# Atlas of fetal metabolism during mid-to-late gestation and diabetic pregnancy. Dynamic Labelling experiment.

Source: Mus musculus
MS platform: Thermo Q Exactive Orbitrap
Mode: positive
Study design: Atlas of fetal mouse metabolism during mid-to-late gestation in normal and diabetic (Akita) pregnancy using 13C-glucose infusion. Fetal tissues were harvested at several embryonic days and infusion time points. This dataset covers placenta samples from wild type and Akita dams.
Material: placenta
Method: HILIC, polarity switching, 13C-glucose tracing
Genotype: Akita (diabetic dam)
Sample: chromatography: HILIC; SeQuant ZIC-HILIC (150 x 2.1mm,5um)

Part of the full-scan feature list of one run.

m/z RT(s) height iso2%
527.1558 537 1.2e5 6
584.0864 537 8.7e4 15
427.0933 541 5.1e5 7
449.0750 541 1.2e5 -
205.1177 545 1.1e5 -
364.0635 548 7.8e5 2
152.0562 548 2.6e5 -
386.0453 548 1.6e5 -
261.0359 551 1.3e5 -
309.1642 558 2.8e5 6
508.0008 558 2.8e5 -
291.1538 558 1.1e5 -
337.1702 562 3.7e5 6
343.1903 562 1.0e5 -
315.1844 562 8.7e4 -
128.9532 565 1.7e5 -
164.9295 565 8.7e4 -
710.0746 572 1.2e5 -
709.9313 572 1.1e5 -
689.2078 572 8.4e4 9
710.2177 572 8.2e4 -
186.9997 583 9.8e4 -
88.0760 586 9.9e4 -
212.0944 590 1.0e7 5
613.1573 590 6.1e6 10
307.0822 590 2.6e6 -
635.1389 590 9.5e5 9
234.0762 590 8.6e5 5
171.1123 590 6.1e5 2
184.0728 590 2.7e5 -
308.0804 590 1.5e5 -
188.1751 590 1.2e5 7
132.0765 590 1.1e5 -
657.1205 590 1.1e5 10
130.0496 590 9.7e4 -
484.1151 590 9.5e4 -
651.1128 590 9.4e4 -
205.1542 590 9.1e4 -
444.0300 590 9.0e4 -
242.6411 593 6.1e5 -
104.0707 593 1.8e5 -
114.0913 593 1.7e5 -
79.0216 593 1.4e5 -
276.1946 593 8.6e4 -
164.9200 596 1.3e5 -
175.1436 603 4.6e5 -
118.0862 606 9.4e6 -
162.1120 606 6.3e6 -
132.0764 606 9.4e5 -
160.1328 606 9.0e5 -
204.1223 606 3.3e5 -
128.9532 606 3.1e5 -
258.1089 606 2.2e5 -
126.0217 606 1.3e5 -
144.9270 606 1.2e5 -
144.1015 606 1.1e5 -
136.0614 606 1.0e5 -
116.0706 610 1.2e5 -
250.0500 620 3.4e5 -
444.0299 620 3.3e5 3
606.0821 620 2.4e5 10
628.0640 620 9.1e4 10
215.0154 637 4.9e5 19
236.9972 637 1.6e5 18
126.1023 648 1.1e5 -
322.9913 651 1.3e5 9
282.2779 654 8.5e4 -
88.0760 658 1.0e5 -
203.1497 661 9.7e5 -
191.1384 679 2.3e5 -
115.0865 679 8.7e4 -
116.0705 682 3.4e5 2
133.0968 682 2.6e5 2
298.1860 689 1.2e5 2
189.1591 706 2.1e6 -
114.0912 706 1.9e5 -
128.9532 710 3.4e5 -
325.1590 733 9.1e4 -
189.1339 737 1.4e5 -
161.1279 740 9.4e5 -
322.0754 760 1.1e5 -
344.0572 760 9.6e4 -
131.0892 771 1.3e5 -
169.0942 774 9.7e5 -
148.1156 774 5.3e5 -
129.1020 774 1.7e5 -
112.0869 774 1.1e5 -
147.1123 777 7.9e6 -
130.0859 777 4.7e6 -
191.0760 777 5.9e5 -
358.1991 777 2.9e5 5
359.1625 777 1.7e5 -
527.2496 777 1.0e5 -
231.0683 777 9.2e4 -
114.0912 780 1.4e5 -
118.0861 784 2.4e5 -
116.0704 804 9.2e4 -
104.1070 807 6.2e5 -
143.0391 810 9.2e4 -
175.1183 813 1.4e7 1
176.1158 813 1.9e5 -
158.0919 813 1.7e5 -
116.0705 813 1.3e5 3
79.0215 813 1.3e5 -
197.1002 813 1.2e5 -
130.0971 813 9.4e4 -
104.1070 820 9.4e6 -
128.9532 826 3.0e5 -
88.0759 826 1.1e5 -
105.1103 830 6.5e5 -
104.1106 830 9.7e4 -
246.1802 864 5.8e5 -
189.1339 874 2.5e6 -
251.1590 874 6.3e5 6
257.1791 874 1.9e5 -
114.0912 874 1.6e5 -
118.0861 887 2.2e5 -
128.9532 897 2.3e5 -
118.0861 914 2.3e5 -
104.1070 914 8.3e4 -
160.0752 960 2.5e5 -
88.0760 960 9.0e4 -
88.0760 974 9.6e4 -
118.0861 984 2.3e5 -
118.0861 1020 4.8e5 -
88.0760 1030 9.1e4 -
162.1119 1037 2.0e5 -
88.0760 1063 9.5e4 -
137.0705 1080 2.6e5 -
137.0705 1093 4.4e5 -
88.0760 1093 9.2e4 -
118.0861 1139 3.4e5 -
88.0760 1142 9.0e4 -
119.0394 1146 8.6e4 -
88.0760 1156 9.3e4 -
114.0913 1159 1.4e5 -
119.0394 1172 9.2e4 -
104.0707 1175 1.1e5 -
118.0861 1198 2.2e5 -
88.0760 1205 9.4e4 -
143.0392 1227 3.1e5 -
114.0913 1227 1.4e5 -
102.0131 1231 8.2e4 -
88.0760 1240 9.2e4 -
114.0913 1256 1.4e5 -
250.0499 1260 1.3e5 -
119.0394 1260 1.1e5 -
128.9532 1260 1.1e5 -
88.0760 1283 9.5e4 -
120.0234 1290 1.9e5 -
114.0913 1290 1.4e5 -
102.0131 1290 8.5e4 -
118.0861 1303 2.1e5 -
194.0840 1319 3.2e5 -
239.1380 1319 1.4e5 -
88.0760 1322 9.3e4 -
128.9532 1335 1.7e5 -
88.0760 1335 8.7e4 -
118.0862 1352 1.9e5 -
114.0913 1365 1.3e5 -
79.0216 1368 1.6e5 -
446.8446 1371 1.7e5 -
552.8085 1371 8.6e4 -
234.0762 1378 8.5e5 5
212.0323 1378 1.1e5 -
276.1947 1381 1.2e6 -
316.1869 1381 3.2e5 -
290.2676 1381 2.0e5 -
405.1978 1381 1.8e5 -
365.2055 1381 1.0e5 -
383.2159 1381 9.3e4 -
149.0229 1384 7.9e5 -
228.1950 1384 3.0e5 -
172.1326 1384 3.0e5 -
230.2470 1384 2.4e5 -
313.1420 1384 2.3e5 -
258.2781 1384 2.2e5 -
205.0853 1384 2.1e5 -
109.1012 1384 1.8e5 -
114.0913 1384 1.6e5 -
91.0545 1384 1.3e5 -
155.1061 1384 1.3e5 -
158.1535 1384 8.7e4 -
275.2570 1384 8.7e4 -
338.3402 1388 1.0e6 2
279.0922 1388 7.6e5 -
256.2625 1388 2.1e5 -
282.2779 1388 1.1e5 -
140.9710 1388 9.5e4 -
310.3091 1388 9.2e4 -
237.1952 1388 8.9e4 -
202.1795 1394 1.5e5 -
88.0760 1398 1.2e5 -
663.4509 1398 1.2e5 13
118.0861 1436 9.9e4 -
113.1154 1502 3.2e5 -
118.0861 1533 1.0e5 -
118.0861 1567 1.1e5 -
118.0861 1609 1.4e5 -
88.0760 1636 8.2e4 -
95.0857 1660 8.2e4 -
130.1586 1667 8.3e4 -
